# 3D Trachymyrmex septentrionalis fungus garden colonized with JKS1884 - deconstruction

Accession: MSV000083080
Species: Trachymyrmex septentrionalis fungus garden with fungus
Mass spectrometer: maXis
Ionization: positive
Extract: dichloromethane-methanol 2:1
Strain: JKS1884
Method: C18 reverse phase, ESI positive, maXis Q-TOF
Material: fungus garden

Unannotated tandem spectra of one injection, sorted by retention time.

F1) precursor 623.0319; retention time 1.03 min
289.942 | 0.05; 331.953 | 0.09; 333.948 | 0.05; 351.961 | 0.08; 353.952 | 0.05
373.963 | 0.05; 393.972 | 0.22; 395.969 | 0.06; 413.976 | 0.15; 415.971 | 0.15
455.987 | 0.20; 457.983 | 0.07; 475.993 | 0.23; 477.988 | 0.36; 540.006 | 1.00
541.010 | 0.12; 558.016 | 0.35; 623.033 | 0.93

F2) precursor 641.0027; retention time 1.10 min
231.019 | 0.13; 347.126 | 0.08; 349.161 | 0.08; 352.099 | 0.07; 362.955 | 0.07
474.179 | 0.08; 485.951 | 0.09; 540.001 | 0.14; 578.885 | 0.07; 602.020 | 1.00
603.029 | 0.17; 604.029 | 0.07; 619.130 | 0.08

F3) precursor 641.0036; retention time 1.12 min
330.130 | 0.11; 353.033 | 0.10; 393.080 | 0.09; 393.975 | 0.09; 418.034 | 0.19
489.550 | 0.11; 503.091 | 0.10; 540.005 | 0.17; 601.907 | 0.12; 601.942 | 0.10
602.025 | 1.00; 603.025 | 0.26; 623.286 | 0.11; 641.002 | 0.33

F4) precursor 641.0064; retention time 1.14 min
205.069 | 0.07; 207.133 | 0.07; 262.123 | 0.07; 290.011 | 0.07; 317.167 | 0.07
327.141 | 0.07; 361.124 | 0.07; 374.970 | 0.07; 411.028 | 0.06; 463.942 | 0.06
509.130 | 0.06; 540.012 | 0.10; 545.268 | 0.07; 582.028 | 0.09; 602.020 | 1.00
603.024 | 0.18; 641.012 | 0.07

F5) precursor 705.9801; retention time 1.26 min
195.110 | 0.06; 202.042 | 0.07; 203.098 | 0.07; 249.156 | 0.07; 315.112 | 0.06
350.936 | 0.07; 436.279 | 0.06; 443.121 | 0.07; 518.957 | 0.06; 552.152 | 0.07
582.013 | 0.16; 602.021 | 0.35; 603.013 | 0.10; 622.029 | 0.09; 644.009 | 1.00
645.015 | 0.19; 685.959 | 0.13; 705.986 | 0.31

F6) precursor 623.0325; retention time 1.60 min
287.948 | 0.04; 289.943 | 0.06; 290.927 | 0.04; 331.952 | 0.10; 351.959 | 0.07
353.958 | 0.04; 393.971 | 0.20; 413.977 | 0.14; 415.974 | 0.10; 455.987 | 0.18
457.981 | 0.06; 475.993 | 0.21; 477.989 | 0.37; 478.991 | 0.05; 540.006 | 0.97
541.007 | 0.10; 558.018 | 0.29; 623.032 | 1.00

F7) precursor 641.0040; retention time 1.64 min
232.999 | 0.06; 264.096 | 0.07; 288.988 | 0.06; 299.079 | 0.06; 327.094 | 0.07
334.080 | 0.09; 354.940 | 0.07; 381.190 | 0.06; 424.119 | 0.07; 582.009 | 0.14
602.020 | 1.00; 603.029 | 0.21; 604.003 | 0.06; 604.049 | 0.07; 617.937 | 0.05
622.034 | 0.07; 640.998 | 0.07

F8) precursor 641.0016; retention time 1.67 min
187.109 | 0.07; 258.112 | 0.05; 310.983 | 0.06; 337.232 | 0.06; 373.963 | 0.06
398.165 | 0.05; 448.117 | 0.07; 455.986 | 0.06; 482.052 | 0.06; 496.966 | 0.09
540.004 | 0.16; 541.979 | 0.08; 545.000 | 0.06; 558.036 | 0.08; 582.019 | 0.11
602.022 | 1.00; 603.025 | 0.09; 624.874 | 0.05

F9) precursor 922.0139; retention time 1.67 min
132.986 | 0.06; 207.107 | 0.05; 209.025 | 0.06; 273.073 | 0.07; 396.934 | 0.06
412.159 | 0.05; 608.927 | 0.06; 644.003 | 0.06; 651.040 | 0.05; 922.004 | 1.00

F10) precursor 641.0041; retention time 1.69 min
139.031 | 0.08; 191.070 | 0.06; 213.122 | 0.05; 312.026 | 0.05; 363.112 | 0.05
381.179 | 0.07; 390.048 | 0.06; 416.943 | 0.06; 457.000 | 0.08; 527.138 | 0.08
540.030 | 0.08; 562.005 | 0.06; 577.888 | 0.06; 582.023 | 0.16; 601.940 | 0.09
602.023 | 1.00; 603.018 | 0.20; 604.022 | 0.08

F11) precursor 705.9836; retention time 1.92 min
203.083 | 0.05; 217.089 | 0.05; 299.157 | 0.05; 398.011 | 0.05; 455.979 | 0.07
477.118 | 0.05; 520.006 | 0.06; 533.985 | 0.05; 549.938 | 0.09; 602.028 | 0.24
621.970 | 0.06; 631.986 | 0.07; 644.011 | 1.00; 645.008 | 0.07; 646.013 | 0.05
660.997 | 0.05; 685.971 | 0.08; 705.983 | 0.50

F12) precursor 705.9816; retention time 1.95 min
116.076 | 0.06; 165.989 | 0.05; 308.934 | 0.05; 457.114 | 0.05; 496.017 | 0.04
538.037 | 0.05; 602.023 | 0.62; 603.036 | 0.08; 622.037 | 0.07; 644.012 | 1.00
645.023 | 0.13; 659.964 | 0.07; 685.989 | 0.07; 697.984 | 0.05; 705.979 | 0.46

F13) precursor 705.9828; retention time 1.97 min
120.987 | 0.05; 145.996 | 0.05; 263.093 | 0.07; 309.140 | 0.05; 310.076 | 0.05
371.110 | 0.05; 391.058 | 0.06; 480.938 | 0.04; 540.011 | 0.05; 582.021 | 0.16
602.026 | 0.30; 603.038 | 0.06; 643.924 | 0.06; 644.009 | 1.00; 645.023 | 0.19
685.987 | 0.07; 686.975 | 0.06; 705.982 | 0.43

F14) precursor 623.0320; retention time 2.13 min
287.946 | 0.05; 289.944 | 0.09; 290.928 | 0.04; 331.954 | 0.11; 351.957 | 0.07
373.967 | 0.04; 393.971 | 0.23; 413.976 | 0.14; 415.972 | 0.12; 455.986 | 0.21
457.983 | 0.08; 475.993 | 0.23; 477.989 | 0.38; 478.987 | 0.04; 540.005 | 0.97
541.011 | 0.12; 558.017 | 0.34; 623.032 | 1.00

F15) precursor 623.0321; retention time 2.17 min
289.943 | 0.07; 331.952 | 0.10; 333.950 | 0.05; 351.959 | 0.09; 373.963 | 0.05
393.970 | 0.20; 395.965 | 0.05; 413.977 | 0.12; 415.973 | 0.13; 455.986 | 0.18
457.981 | 0.05; 475.994 | 0.23; 477.988 | 0.38; 540.005 | 0.96; 541.011 | 0.12
558.017 | 0.33; 559.018 | 0.05; 623.032 | 1.00

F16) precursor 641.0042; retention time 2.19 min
256.051 | 0.09; 274.934 | 0.07; 297.059 | 0.08; 332.259 | 0.10; 393.986 | 0.06
405.160 | 0.06; 438.128 | 0.06; 440.006 | 0.07; 461.191 | 0.06; 518.002 | 0.10
529.939 | 0.06; 539.994 | 0.09; 562.011 | 0.15; 582.022 | 0.10; 602.022 | 1.00
603.026 | 0.21; 605.025 | 0.06; 641.008 | 0.12

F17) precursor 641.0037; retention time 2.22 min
277.189 | 0.05; 299.172 | 0.05; 301.119 | 0.04; 309.966 | 0.06; 341.238 | 0.06
384.023 | 0.04; 450.100 | 0.04; 522.079 | 0.05; 542.003 | 0.05; 564.923 | 0.05
582.017 | 0.05; 602.025 | 1.00; 602.123 | 0.05; 603.015 | 0.05; 603.052 | 0.09
641.000 | 0.10

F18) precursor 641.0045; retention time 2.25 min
238.076 | 0.09; 250.069 | 0.09; 307.953 | 0.09; 318.129 | 0.09; 330.990 | 0.10
339.072 | 0.10; 342.049 | 0.10; 383.176 | 0.09; 393.980 | 0.09; 458.035 | 0.12
540.006 | 0.18; 563.913 | 0.09; 582.033 | 0.12; 602.030 | 1.00; 603.031 | 0.16
604.015 | 0.11; 637.956 | 0.10; 640.999 | 0.19

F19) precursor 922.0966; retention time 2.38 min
160.097 | 0.02; 194.157 | 0.02; 226.023 | 0.02; 280.098 | 0.02; 301.074 | 1.00
302.078 | 0.16; 303.076 | 0.02; 304.066 | 0.01; 311.101 | 0.01; 319.084 | 0.03
615.941 | 0.02; 622.047 | 0.01; 644.012 | 0.03; 701.588 | 0.02

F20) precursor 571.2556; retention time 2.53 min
199.070 | 0.02; 213.117 | 0.02; 214.155 | 0.03; 233.054 | 0.03; 251.071 | 0.02
291.153 | 0.04; 291.942 | 0.02; 293.172 | 0.70; 294.172 | 0.15; 295.117 | 0.04
301.022 | 0.03; 301.074 | 1.00; 302.079 | 0.17; 317.126 | 0.03; 319.088 | 0.05
331.088 | 0.03; 379.219 | 0.02; 381.102 | 0.03

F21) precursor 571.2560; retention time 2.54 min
146.076 | 0.02; 210.110 | 0.02; 213.128 | 0.06; 221.033 | 0.02; 226.019 | 0.02
291.160 | 0.04; 293.173 | 0.70; 294.175 | 0.10; 295.152 | 0.03; 295.181 | 0.04
296.100 | 0.02; 296.159 | 0.02; 301.035 | 0.03; 301.073 | 1.00; 302.077 | 0.13
319.077 | 0.02; 323.200 | 0.02; 335.044 | 0.02

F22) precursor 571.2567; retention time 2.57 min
146.040 | 0.02; 173.039 | 0.02; 181.091 | 0.02; 188.063 | 0.02; 195.079 | 0.02
199.107 | 0.02; 261.076 | 0.02; 268.056 | 0.02; 291.154 | 0.04; 293.171 | 0.34
294.171 | 0.09; 299.106 | 0.02; 301.073 | 1.00; 302.077 | 0.11; 303.072 | 0.08
310.172 | 0.02; 329.159 | 0.02; 451.154 | 0.02

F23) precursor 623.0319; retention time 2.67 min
289.944 | 0.07; 290.926 | 0.05; 291.938 | 0.05; 331.953 | 0.12; 351.961 | 0.08
393.969 | 0.23; 413.976 | 0.20; 415.972 | 0.12; 455.987 | 0.19; 457.984 | 0.07
475.994 | 0.25; 477.989 | 0.44; 478.987 | 0.06; 540.006 | 1.00; 541.008 | 0.14
558.016 | 0.33; 559.017 | 0.05; 623.031 | 0.98

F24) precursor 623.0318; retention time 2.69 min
289.943 | 0.08; 329.954 | 0.04; 331.953 | 0.13; 351.960 | 0.08; 353.957 | 0.05
373.962 | 0.04; 393.970 | 0.22; 395.966 | 0.04; 413.977 | 0.16; 415.973 | 0.14
455.988 | 0.23; 457.984 | 0.06; 475.994 | 0.25; 477.989 | 0.41; 540.006 | 1.00
541.007 | 0.13; 558.017 | 0.32; 623.032 | 0.87

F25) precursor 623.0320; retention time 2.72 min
289.941 | 0.06; 290.927 | 0.04; 331.952 | 0.12; 351.958 | 0.08; 353.957 | 0.05
373.965 | 0.05; 393.970 | 0.24; 413.976 | 0.15; 415.971 | 0.14; 455.987 | 0.20
457.982 | 0.05; 475.994 | 0.21; 477.989 | 0.38; 478.992 | 0.05; 540.006 | 1.00
541.009 | 0.11; 558.017 | 0.34; 623.032 | 0.84

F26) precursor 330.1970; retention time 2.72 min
110.072 | 0.29; 116.072 | 0.20; 116.109 | 0.09; 138.066 | 0.16; 166.060 | 0.29
167.066 | 0.09; 178.132 | 0.07; 209.138 | 0.11; 213.122 | 0.20; 220.107 | 0.31
233.138 | 0.26; 237.133 | 1.00; 238.139 | 0.11; 251.153 | 0.11; 261.133 | 0.53
262.132 | 0.08; 279.143 | 0.28; 284.092 | 0.16

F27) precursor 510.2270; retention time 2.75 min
111.057 | 0.07; 127.031 | 0.12; 128.035 | 0.04; 145.044 | 0.12; 175.075 | 0.05
201.130 | 0.06; 217.121 | 0.05; 219.048 | 0.05; 221.080 | 0.26; 222.088 | 0.05
245.113 | 0.09; 263.130 | 0.08; 389.153 | 0.14; 407.161 | 0.21; 408.162 | 0.06
466.235 | 1.00; 467.238 | 0.25; 468.227 | 0.05

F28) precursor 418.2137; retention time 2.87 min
110.070 | 0.15; 116.071 | 0.15; 144.101 | 0.33; 166.062 | 0.13; 202.109 | 0.87
213.123 | 0.28; 216.125 | 0.43; 220.104 | 0.16; 233.135 | 0.26; 234.079 | 0.14
244.121 | 0.13; 248.112 | 0.43; 249.123 | 0.13; 261.134 | 0.38; 262.130 | 1.00
376.200 | 0.25; 413.165 | 0.48; 416.232 | 0.13

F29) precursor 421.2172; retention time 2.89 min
110.073 | 0.32; 144.104 | 0.40; 178.051 | 0.59; 204.092 | 0.22; 205.097 | 0.22
220.099 | 0.74; 233.143 | 0.15; 244.113 | 0.23; 248.113 | 0.31; 258.086 | 0.17
259.087 | 0.19; 260.093 | 0.14; 262.085 | 1.00; 262.129 | 0.57; 263.140 | 0.19
290.070 | 0.19; 331.221 | 0.16; 413.165 | 0.22

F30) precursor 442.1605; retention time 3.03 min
120.082 | 0.06; 166.051 | 1.00; 167.056 | 0.05; 186.091 | 0.69; 187.096 | 0.08
204.063 | 0.18; 213.125 | 0.36; 214.126 | 0.10; 219.104 | 0.05; 232.061 | 0.08
232.102 | 0.05; 247.048 | 0.05; 249.096 | 0.08; 250.089 | 0.05; 263.123 | 0.05
266.145 | 0.05; 269.132 | 0.06; 297.157 | 0.05

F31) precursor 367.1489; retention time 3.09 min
120.082 | 0.02; 144.104 | 0.01; 151.039 | 0.05; 162.055 | 0.01; 163.041 | 0.01
166.050 | 0.02; 173.131 | 0.03; 178.049 | 0.05; 190.051 | 0.13; 191.053 | 0.02
192.066 | 0.02; 206.039 | 0.01; 208.061 | 1.00; 209.065 | 0.10; 218.044 | 0.09
219.050 | 0.02; 236.055 | 0.01; 248.120 | 0.02

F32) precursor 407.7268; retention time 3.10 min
120.081 | 0.02; 152.108 | 0.36; 153.112 | 0.03; 166.051 | 1.00; 167.053 | 0.10
198.113 | 0.03; 204.065 | 0.15; 205.070 | 0.02; 231.116 | 0.02; 232.062 | 0.06
249.086 | 0.10; 250.090 | 0.02; 277.081 | 0.07; 317.146 | 0.03; 318.152 | 0.02
345.145 | 0.11; 346.146 | 0.04; 376.200 | 0.02

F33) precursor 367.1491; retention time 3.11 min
137.024 | 0.02; 151.042 | 0.03; 160.044 | 0.02; 162.061 | 0.02; 178.048 | 0.04
190.050 | 0.16; 191.055 | 0.03; 207.113 | 0.03; 208.061 | 1.00; 209.062 | 0.13
213.122 | 0.02; 218.047 | 0.11; 219.051 | 0.02; 220.117 | 0.02; 223.157 | 0.02
233.143 | 0.02; 236.057 | 0.02; 248.111 | 0.03

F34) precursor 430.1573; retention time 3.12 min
136.076 | 0.03; 140.147 | 0.02; 166.051 | 0.02; 173.128 | 0.03; 178.046 | 0.02
188.032 | 0.02; 192.107 | 0.02; 201.122 | 0.02; 204.064 | 0.04; 205.067 | 0.02
257.072 | 0.02; 271.068 | 0.03; 272.053 | 0.10; 299.064 | 0.04; 300.048 | 0.15
317.074 | 1.00; 318.076 | 0.20; 430.160 | 0.17

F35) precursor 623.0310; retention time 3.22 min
289.944 | 0.08; 331.954 | 0.13; 333.950 | 0.05; 351.958 | 0.08; 353.954 | 0.05
393.970 | 0.25; 395.965 | 0.05; 413.977 | 0.16; 415.972 | 0.13; 455.988 | 0.21
457.982 | 0.06; 475.993 | 0.26; 477.988 | 0.40; 478.986 | 0.06; 540.006 | 1.00
541.009 | 0.12; 558.016 | 0.35; 623.032 | 0.92

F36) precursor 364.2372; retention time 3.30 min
110.073 | 0.07; 132.069 | 0.04; 133.100 | 0.04; 175.142 | 0.04; 176.068 | 0.04
178.049 | 0.14; 197.116 | 0.04; 229.086 | 0.04; 233.154 | 0.04; 235.129 | 0.05
253.158 | 0.05; 261.098 | 0.06; 265.160 | 0.04; 304.199 | 0.04; 319.213 | 0.04
333.086 | 0.04; 337.206 | 0.12; 364.238 | 1.00

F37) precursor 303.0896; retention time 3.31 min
164.025 | 0.20; 201.033 | 0.25; 204.044 | 0.20; 207.093 | 0.23; 221.105 | 0.27
222.114 | 0.15; 223.122 | 0.14; 228.055 | 0.22; 230.060 | 0.38; 235.086 | 0.42
244.057 | 0.18; 249.102 | 0.43; 250.109 | 1.00; 257.083 | 0.29; 270.055 | 0.63
272.051 | 0.24; 285.075 | 0.29; 303.091 | 0.13

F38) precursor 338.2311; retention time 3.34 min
100.114 | 1.00; 101.117 | 0.13; 114.093 | 0.14; 119.086 | 0.06; 120.082 | 0.32
130.098 | 0.05; 142.088 | 0.10; 175.120 | 0.27; 178.050 | 0.21; 185.106 | 0.11
233.162 | 0.48; 234.113 | 0.30; 234.166 | 0.15; 239.148 | 0.09; 246.172 | 0.07
261.159 | 0.19; 271.174 | 0.15; 288.204 | 0.22

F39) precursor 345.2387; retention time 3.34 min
114.129 | 1.00; 115.132 | 0.07; 120.082 | 0.18; 121.085 | 0.04; 142.085 | 0.03
143.083 | 0.03; 173.127 | 0.03; 175.118 | 0.20; 176.122 | 0.02; 185.102 | 0.14
219.152 | 0.02; 233.164 | 0.21; 234.166 | 0.05; 239.151 | 0.02; 261.162 | 0.10
262.162 | 0.02; 271.175 | 0.08; 288.203 | 0.13

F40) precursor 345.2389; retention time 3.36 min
114.093 | 0.03; 114.129 | 1.00; 115.132 | 0.08; 120.083 | 0.21; 121.086 | 0.02
142.087 | 0.02; 158.094 | 0.02; 175.119 | 0.19; 185.104 | 0.11; 227.178 | 0.02
233.165 | 0.25; 234.167 | 0.04; 239.148 | 0.02; 261.160 | 0.08; 262.163 | 0.02
271.177 | 0.06; 288.202 | 0.09; 289.203 | 0.02

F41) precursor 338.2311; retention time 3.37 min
100.113 | 1.00; 101.114 | 0.07; 116.074 | 0.08; 120.082 | 0.52; 142.087 | 0.10
175.119 | 0.61; 181.097 | 0.07; 185.099 | 0.13; 233.164 | 0.63; 234.170 | 0.19
247.185 | 0.14; 248.184 | 0.07; 261.162 | 0.18; 271.173 | 0.09; 272.180 | 0.07
288.200 | 0.23; 289.193 | 0.07; 299.136 | 0.08

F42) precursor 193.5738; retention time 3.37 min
115.054 | 0.08; 119.050 | 0.09; 119.089 | 0.10; 127.020 | 0.26; 130.081 | 0.09
135.046 | 0.09; 137.064 | 0.10; 145.026 | 0.11; 146.057 | 0.10; 147.083 | 0.08
153.017 | 0.09; 154.042 | 0.12; 164.059 | 0.18; 164.881 | 0.10; 173.056 | 0.30
182.063 | 1.00; 191.070 | 0.31

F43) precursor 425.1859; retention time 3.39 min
242.054 | 0.02; 262.084 | 0.08; 271.091 | 0.11; 271.144 | 0.03; 282.095 | 0.02
290.118 | 1.00; 290.251 | 0.01; 291.120 | 0.08; 292.114 | 0.02; 299.123 | 0.77
300.125 | 0.06; 301.121 | 0.02; 311.133 | 0.02; 396.652 | 0.04; 397.154 | 0.02
425.186 | 0.38

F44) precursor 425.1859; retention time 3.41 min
120.081 | 0.10; 124.123 | 0.06; 262.087 | 0.11; 271.087 | 0.12; 271.148 | 0.25
272.150 | 0.14; 282.104 | 0.06; 290.118 | 1.00; 290.274 | 0.09; 293.126 | 0.18
294.128 | 0.08; 299.123 | 0.61; 310.174 | 0.09; 311.133 | 0.08; 312.118 | 0.07
397.140 | 0.06; 423.196 | 0.07; 425.191 | 0.25

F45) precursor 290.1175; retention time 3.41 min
100.114 | 0.02; 146.117 | 0.01; 188.141 | 0.01; 215.082 | 0.01; 233.048 | 0.08
233.154 | 0.01; 234.050 | 0.02; 235.044 | 0.01; 236.056 | 1.00; 237.060 | 0.02
242.054 | 0.13; 243.053 | 0.03; 254.066 | 0.02; 262.084 | 0.05; 264.086 | 0.02
271.092 | 0.10; 282.088 | 0.01; 290.116 | 0.08

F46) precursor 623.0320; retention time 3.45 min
331.953 | 0.09; 351.960 | 0.08; 393.970 | 0.21; 413.978 | 0.15; 415.974 | 0.13
431.233 | 0.07; 449.242 | 0.19; 450.247 | 0.06; 455.989 | 0.17; 457.982 | 0.06
475.993 | 0.22; 477.989 | 0.35; 540.005 | 0.96; 541.009 | 0.11; 558.015 | 0.31
576.342 | 0.06; 594.352 | 0.08; 623.031 | 1.00

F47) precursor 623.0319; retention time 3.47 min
289.944 | 0.06; 331.953 | 0.11; 351.959 | 0.08; 393.969 | 0.22; 413.977 | 0.14
415.973 | 0.13; 431.233 | 0.08; 449.243 | 0.16; 455.986 | 0.20; 457.983 | 0.06
475.994 | 0.20; 477.988 | 0.36; 540.006 | 1.00; 541.009 | 0.12; 558.017 | 0.35
576.344 | 0.07; 594.354 | 0.08; 623.031 | 0.99

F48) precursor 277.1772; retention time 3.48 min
96.063 | 0.02; 106.054 | 0.04; 120.082 | 0.02; 136.065 | 0.02; 137.023 | 0.06
146.037 | 0.02; 148.040 | 0.03; 163.030 | 0.02; 164.038 | 0.02; 166.050 | 0.50
174.985 | 0.02; 178.050 | 0.77; 192.064 | 0.04; 217.085 | 0.02; 233.132 | 0.02
234.113 | 0.51; 258.021 | 0.02; 277.176 | 1.00

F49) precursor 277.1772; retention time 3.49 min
108.097 | 0.03; 109.069 | 0.02; 117.072 | 0.02; 123.047 | 0.03; 139.084 | 0.02
147.119 | 0.03; 149.020 | 0.02; 159.110 | 0.02; 165.014 | 0.02; 166.049 | 0.39
175.111 | 0.03; 178.051 | 0.65; 192.068 | 0.06; 200.079 | 0.02; 230.098 | 0.03
234.113 | 0.32; 251.062 | 0.02; 277.178 | 1.00

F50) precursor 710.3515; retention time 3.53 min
213.123 | 0.38; 214.127 | 0.05; 220.097 | 0.66; 221.095 | 0.05; 239.122 | 0.05
246.100 | 0.05; 248.092 | 0.79; 249.094 | 0.17; 287.182 | 0.05; 293.124 | 0.13
294.136 | 0.06; 325.051 | 0.05; 385.148 | 1.00; 386.153 | 0.15; 386.205 | 0.06
498.232 | 0.35; 499.236 | 0.25; 622.031 | 0.04

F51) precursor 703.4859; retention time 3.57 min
114.128 | 0.75; 115.135 | 0.15; 185.103 | 0.14; 234.112 | 0.13; 261.194 | 0.10
268.101 | 0.12; 280.117 | 0.17; 289.194 | 0.26; 290.196 | 0.11; 302.219 | 0.27
336.082 | 0.13; 391.207 | 0.17; 402.276 | 0.55; 529.372 | 0.26; 530.375 | 0.18
562.363 | 0.10; 644.003 | 0.10; 703.489 | 1.00

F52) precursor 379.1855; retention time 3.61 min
119.050 | 0.01; 147.043 | 0.03; 166.050 | 0.12; 178.050 | 0.14; 179.054 | 0.03
181.047 | 0.01; 185.098 | 0.01; 204.066 | 0.03; 205.075 | 0.01; 220.062 | 0.06
220.097 | 1.00; 221.098 | 0.11; 222.078 | 0.03; 232.058 | 0.03; 234.113 | 0.25
235.117 | 0.04; 278.098 | 0.01; 377.198 | 0.01

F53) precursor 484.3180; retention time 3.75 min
146.063 | 0.19; 158.107 | 0.12; 170.058 | 0.11; 178.085 | 0.19; 188.072 | 0.98
189.073 | 0.12; 190.157 | 0.09; 311.120 | 0.10; 381.211 | 0.13; 435.265 | 1.00
436.271 | 0.33; 449.256 | 0.54; 450.262 | 0.16; 453.274 | 0.69; 454.269 | 0.10
481.292 | 0.29; 482.280 | 0.10; 484.316 | 0.51

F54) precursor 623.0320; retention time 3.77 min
269.936 | 0.05; 289.942 | 0.07; 331.953 | 0.11; 351.960 | 0.09; 353.956 | 0.05
373.963 | 0.05; 393.971 | 0.23; 395.967 | 0.05; 413.975 | 0.15; 415.972 | 0.13
455.987 | 0.20; 457.982 | 0.07; 475.992 | 0.25; 477.989 | 0.42; 540.006 | 1.00
541.011 | 0.12; 558.017 | 0.31; 623.033 | 0.89

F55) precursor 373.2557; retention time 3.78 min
112.087 | 0.04; 131.084 | 0.03; 135.079 | 0.03; 146.095 | 0.06; 168.977 | 0.03
173.083 | 0.05; 178.051 | 0.04; 202.119 | 0.03; 204.065 | 0.04; 217.038 | 0.03
219.015 | 0.03; 243.103 | 0.04; 243.946 | 0.05; 247.162 | 0.03; 299.168 | 0.03
317.145 | 0.03; 368.181 | 0.03; 373.255 | 1.00

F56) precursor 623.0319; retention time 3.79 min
125.992 | 0.06; 287.946 | 0.06; 289.941 | 0.07; 331.953 | 0.14; 351.959 | 0.09
353.957 | 0.05; 393.971 | 0.25; 395.966 | 0.05; 413.978 | 0.15; 415.972 | 0.13
455.988 | 0.19; 457.982 | 0.07; 475.992 | 0.26; 477.990 | 0.41; 540.006 | 1.00
541.010 | 0.11; 558.016 | 0.32; 623.032 | 0.95

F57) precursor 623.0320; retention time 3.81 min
269.937 | 0.05; 289.942 | 0.06; 331.953 | 0.12; 351.960 | 0.08; 353.956 | 0.06
393.970 | 0.25; 413.976 | 0.15; 415.973 | 0.15; 455.988 | 0.22; 457.982 | 0.06
475.994 | 0.23; 477.990 | 0.41; 478.986 | 0.05; 540.006 | 1.00; 541.007 | 0.14
558.016 | 0.34; 559.018 | 0.05; 623.033 | 0.89

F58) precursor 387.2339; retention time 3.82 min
120.082 | 0.05; 167.086 | 0.04; 187.058 | 0.21; 199.150 | 0.04; 222.077 | 0.06
223.081 | 0.07; 232.058 | 0.05; 233.067 | 0.05; 267.152 | 0.04; 285.192 | 0.05
287.192 | 0.04; 309.132 | 0.04; 325.196 | 0.05; 326.144 | 0.06; 369.224 | 0.33
370.228 | 0.05; 385.227 | 0.04; 387.236 | 1.00

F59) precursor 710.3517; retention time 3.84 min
116.072 | 0.04; 136.074 | 0.04; 147.050 | 0.04; 211.148 | 0.04; 213.127 | 0.39
214.130 | 0.10; 220.097 | 0.58; 221.091 | 0.06; 248.093 | 0.98; 249.097 | 0.16
357.151 | 0.10; 385.149 | 1.00; 386.151 | 0.32; 387.160 | 0.08; 470.243 | 0.06
498.234 | 0.33; 499.238 | 0.10; 710.352 | 0.05

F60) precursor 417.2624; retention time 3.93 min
135.079 | 0.05; 145.107 | 0.06; 163.079 | 0.05; 165.050 | 0.06; 185.129 | 0.08
189.092 | 0.16; 199.112 | 0.05; 207.103 | 1.00; 208.102 | 0.16; 232.066 | 0.05
239.183 | 0.10; 249.167 | 0.05; 251.141 | 0.09; 258.206 | 0.05; 297.147 | 0.59
298.150 | 0.08; 354.169 | 0.13; 372.169 | 0.07
